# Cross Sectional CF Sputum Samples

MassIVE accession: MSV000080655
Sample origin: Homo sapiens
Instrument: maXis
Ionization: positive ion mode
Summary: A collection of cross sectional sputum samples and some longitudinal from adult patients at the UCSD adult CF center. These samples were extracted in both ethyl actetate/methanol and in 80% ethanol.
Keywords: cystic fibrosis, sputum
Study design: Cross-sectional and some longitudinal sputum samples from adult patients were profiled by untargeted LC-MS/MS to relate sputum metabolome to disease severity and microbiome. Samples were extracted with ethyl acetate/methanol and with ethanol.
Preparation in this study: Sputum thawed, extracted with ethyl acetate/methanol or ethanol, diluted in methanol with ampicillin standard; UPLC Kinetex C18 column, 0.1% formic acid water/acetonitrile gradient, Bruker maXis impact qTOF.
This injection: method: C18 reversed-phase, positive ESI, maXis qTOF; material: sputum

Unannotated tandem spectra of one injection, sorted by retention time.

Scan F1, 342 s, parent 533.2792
Peak m/z	Relative intensity
110.0403	106
176.9675	293
176.9862	110
184.0502	122
194.9813	999
196.9915	115
238.1537	102
251.0062	131
269.0220	154
339.2753	386
341.2885	139
441.2284	186
459.2417	109
472.2734	113
474.2693	136
530.3561	118
531.2935	199
533.2766	244

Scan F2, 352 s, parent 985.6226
Peak m/z	Relative intensity
86.0556	65
184.0486	63
341.3367	57
364.2649	63
460.2455	58
461.2592	134
482.3127	217
483.3234	92
484.3380	60
504.2994	999
504.4401	56
505.3013	250
506.3032	105
508.2917	57
527.2841	63
546.3502	121
642.1905	74
756.6641	56

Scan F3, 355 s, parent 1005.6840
Peak m/z	Relative intensity
104.0725	65
184.0504	40
283.1078	40
464.3069	40
482.3179	118
483.3234	72
524.3657	999
525.3661	374
526.3790	91
527.3130	57
546.3476	258
547.3484	86
548.3457	43
571.3013	42
725.6017	46

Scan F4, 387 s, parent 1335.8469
Peak m/z	Relative intensity
366.1276	42
679.4155	999
679.4852	65
680.4172	377
681.4197	107

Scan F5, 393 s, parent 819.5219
Peak m/z	Relative intensity
171.0411	71
184.0505	238
185.0543	49
227.1063	87
421.2480	999
422.2503	323
423.2573	63

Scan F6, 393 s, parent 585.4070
Peak m/z	Relative intensity
188.1183	152
189.1067	155
205.0633	161
207.1177	128
216.1199	297
223.0749	169
232.1128	157
234.1288	394
235.1321	159
244.1160	162
260.1118	139
262.1261	341
278.1216	164
280.1396	999
281.1394	267
336.2049	131
354.2138	529
421.2462	106

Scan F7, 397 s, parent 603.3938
Peak m/z	Relative intensity
221.0580	83
234.0967	66
237.0949	77
250.1195	77
269.1299	190
308.1920	74
325.2021	167
353.1956	108
389.1995	79
409.2560	309
431.2471	69
437.3280	72
491.2705	172
521.3862	426
523.4039	97
543.3717	654
544.3692	198
603.3923	999

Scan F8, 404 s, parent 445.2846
Peak m/z	Relative intensity
109.0661	129
110.0339	124
137.0762	120
164.0856	159
175.0517	199
181.0266	187
191.1580	146
205.1723	114
206.1503	122
231.1889	129
263.2153	135
328.3178	120
333.1546	182
345.1930	146
355.3092	124
377.3492	114
412.2919	122
445.2852	999

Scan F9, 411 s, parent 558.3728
Peak m/z	Relative intensity
193.0633	84
223.0397	108
237.0565	138
239.0774	148
241.0485	95
279.0730	94
318.1147	94
336.1328	94
356.3333	77
389.2317	124
391.2708	113
428.2356	106
446.2442	350
447.2538	139
448.2515	269
448.2917	83
449.2624	82
558.3716	999

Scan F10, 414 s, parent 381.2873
Peak m/z	Relative intensity
81.0265	385
95.0537	297
101.0191	359
109.0684	999
126.0622	276
130.1254	276
149.0772	307
159.1743	255
187.1984	270
212.2206	312
225.1826	255
242.2709	291
245.1761	338
271.3082	343
280.2119	291
281.9752	343
288.0838	375
320.3341	333

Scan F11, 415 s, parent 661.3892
Peak m/z	Relative intensity
132.0722	210
225.0569	224
231.0882	141
267.0718	214
277.0909	160
295.1007	242
326.0790	136
488.2976	141
495.2611	222
496.2582	150
549.2573	165
551.3130	208
598.4070	159
601.3606	151
605.4062	154
658.4267	766
659.4493	237
661.3901	999

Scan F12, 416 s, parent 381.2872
Peak m/z	Relative intensity
105.0349	999
109.0684	726
130.1288	558
133.0507	739
145.0684	726
158.1650	649
173.0740	649
206.0763	584
214.2268	739
224.1814	779
252.2431	584
257.0941	584
271.2952	571
278.1208	675
326.3327	661
350.3021	726
363.3287	882
379.2600	636

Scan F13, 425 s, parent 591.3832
Peak m/z	Relative intensity
164.0538	29
177.0628	26
181.0222	27
182.0278	43
210.0496	28
222.0875	21
235.0421	34
236.0471	30
253.0530	23
265.1164	23
310.2943	21
349.1115	34
367.1258	63
461.2427	62
479.2554	319
480.2585	82
517.3096	29
591.3831	999

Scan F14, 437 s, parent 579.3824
Peak m/z	Relative intensity
116.0486	90
118.0536	62
149.0690	54
211.0741	78
212.0789	70
225.0435	103
253.1028	58
391.2820	83
465.2391	94
466.3008	54
467.2519	155
521.2969	72
521.4050	58
523.3126	107
536.3544	54
563.5952	79
577.3682	375
579.3837	999

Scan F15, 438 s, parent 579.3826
Peak m/z	Relative intensity
113.0393	83
118.0536	120
133.0623	73
170.0246	96
188.1328	81
195.1122	86
211.0804	99
224.0446	72
262.1331	75
283.2689	72
323.1051	79
465.2355	282
466.2494	87
467.2549	149
468.2568	141
523.3150	92
577.3636	410
579.3797	999

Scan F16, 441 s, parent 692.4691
Peak m/z	Relative intensity
184.0515	234
246.0825	113
284.1352	92
348.1657	89
397.2744	106
435.2851	81
498.3306	161
501.3159	98
551.3159	113
580.3367	77
607.3833	146
610.4663	152
612.4632	95
632.4472	557
633.4457	270
688.4853	84
689.4619	118
692.4680	999

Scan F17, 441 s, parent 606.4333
Peak m/z	Relative intensity
124.0551	152
188.1219	128
190.1058	187
216.1138	153
217.1048	198
258.1319	999
259.1356	142
276.1424	880
277.1481	193
322.1536	551
335.1618	140
336.1680	414
364.1652	162
434.2830	421
435.2841	248
494.3064	220
521.3960	125
606.4313	392

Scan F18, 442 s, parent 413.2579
Peak m/z	Relative intensity
84.0075	105
105.0461	73
109.0668	406
111.0754	102
145.0746	98
186.1978	90
187.2020	82
188.9929	82
194.0308	75
213.0674	73
229.1293	103
301.1165	80
309.1159	73
341.3816	73
410.4611	966
411.3484	83
411.4672	999
413.2610	161

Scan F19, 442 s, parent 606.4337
Peak m/z	Relative intensity
191.1019	242
217.1025	300
235.1167	410
258.1342	384
276.1452	999
277.1460	390
279.1351	216
294.1594	242
322.1513	811
336.1675	604
337.1799	210
364.1618	202
382.1761	278
391.2603	212
434.2856	480
435.2831	292
494.3062	268
606.4340	893

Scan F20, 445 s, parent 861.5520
Peak m/z	Relative intensity
133.0585	131
184.0510	520
415.1689	949
416.1709	307
471.2333	911
472.2356	363
518.4866	152
527.2958	999
528.3018	345
563.2259	307
564.2256	136
581.2352	446
619.2859	248
637.3028	255
675.3524	236
731.4152	268
732.4230	143
858.5251	232

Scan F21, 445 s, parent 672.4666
Peak m/z	Relative intensity
175.0471	207
184.0501	659
193.0650	272
195.0793	215
235.0807	297
237.0617	532
239.0734	646
247.0849	239
257.0844	272
261.0582	350
279.0710	999
289.1279	262
291.1428	244
297.0845	895
313.1519	310
319.1436	237
353.1423	522
409.2186	381

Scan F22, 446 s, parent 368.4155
Peak m/z	Relative intensity
93.0328	65
99.0068	96
107.0140	62
114.0588	43
127.0074	63
135.0863	44
226.8691	43
231.1081	71
237.8391	52
257.2510	51
271.1421	43
299.6718	59
324.2646	46
324.3255	53
325.3036	48
339.3355	61
362.0840	47
368.4171	999

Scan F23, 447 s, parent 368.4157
Peak m/z	Relative intensity
99.0130	130
109.0664	41
127.0099	116
127.0849	52
129.0990	37
135.0885	58
144.1111	33
149.1892	61
176.0981	63
184.1574	61
281.2317	56
307.1618	39
324.2894	59
324.3199	48
331.8475	33
366.2987	35
366.3481	39
368.4121	999

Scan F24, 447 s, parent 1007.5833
Peak m/z	Relative intensity
203.2012	102
224.1431	90
293.1682	91
341.3193	91
529.2929	115
629.2557	93
637.3601	91
641.3462	99
664.4547	105
693.3597	149
724.5009	91
780.5680	91
939.5977	767
939.6970	131
940.5967	999
940.6855	110
941.5953	305
942.6100	117

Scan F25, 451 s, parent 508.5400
Peak m/z	Relative intensity
100.0183	57
124.9729	67
130.0925	58
181.0636	59
183.9915	62
216.0173	63
245.2228	80
255.2422	58
256.2451	106
256.2802	77
284.2801	78
304.2935	67
330.1398	67
379.8562	61
490.5243	61
506.5011	58
506.5535	89
508.5416	999

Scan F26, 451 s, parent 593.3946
Peak m/z	Relative intensity
157.1839	76
167.9516	63
167.9748	57
193.0263	69
211.0424	73
213.0556	135
233.1704	57
275.2785	57
285.1208	75
327.3146	94
367.1242	60
369.1458	75
419.2361	68
479.2566	94
481.2661	99
482.2768	92
591.3815	999
593.3965	472

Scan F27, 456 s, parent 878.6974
Peak m/z	Relative intensity
85.0623	73
114.0817	95
184.0502	999
232.0844	74
278.8786	77
368.2328	95
578.2497	77
602.5073	158
603.5240	275
604.5962	75
671.6104	77
746.5090	78
808.5641	141
819.6277	79
820.6207	96
874.7308	78
875.6574	74
878.7042	235

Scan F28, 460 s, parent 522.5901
Peak m/z	Relative intensity
96.0527	157
110.0381	108
132.9496	108
152.9498	128
184.0476	124
196.9017	128
201.9159	108
212.9074	103
219.1579	122
270.2935	114
292.9562	114
296.1978	134
337.2499	108
350.3686	155
391.1948	105
457.1373	112
478.3278	110
522.5895	999

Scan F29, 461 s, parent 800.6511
Peak m/z	Relative intensity
45.9567	57
86.0575	67
98.9530	66
104.0738	56
147.0905	55
184.0496	999
185.0513	170
186.0599	171
194.9778	80
219.1535	63
233.0850	60
346.0727	55
353.2734	59
442.2019	60
466.5189	81
710.7487	57
790.5500	67
798.5936	67

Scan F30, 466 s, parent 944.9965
Peak m/z	Relative intensity
262.1099	310
264.2483	324
288.9005	483
290.1928	400
306.1407	441
308.8704	558
366.1248	620
462.1920	331
613.2740	317
721.7400	358
732.2724	393
792.7759	372
822.1658	434
837.9904	358
903.9504	524
924.0957	352
940.5999	600
944.9998	999

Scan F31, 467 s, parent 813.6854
Peak m/z	Relative intensity
49.0026	90
86.0594	96
138.0251	94
184.0494	999
249.0982	89
265.1087	91
274.0780	126
339.2774	90
352.1496	100
365.2862	97
379.2011	94
492.2494	89
499.3139	86
531.3422	101
632.6143	91
656.9032	94
679.3885	91
725.2480	86
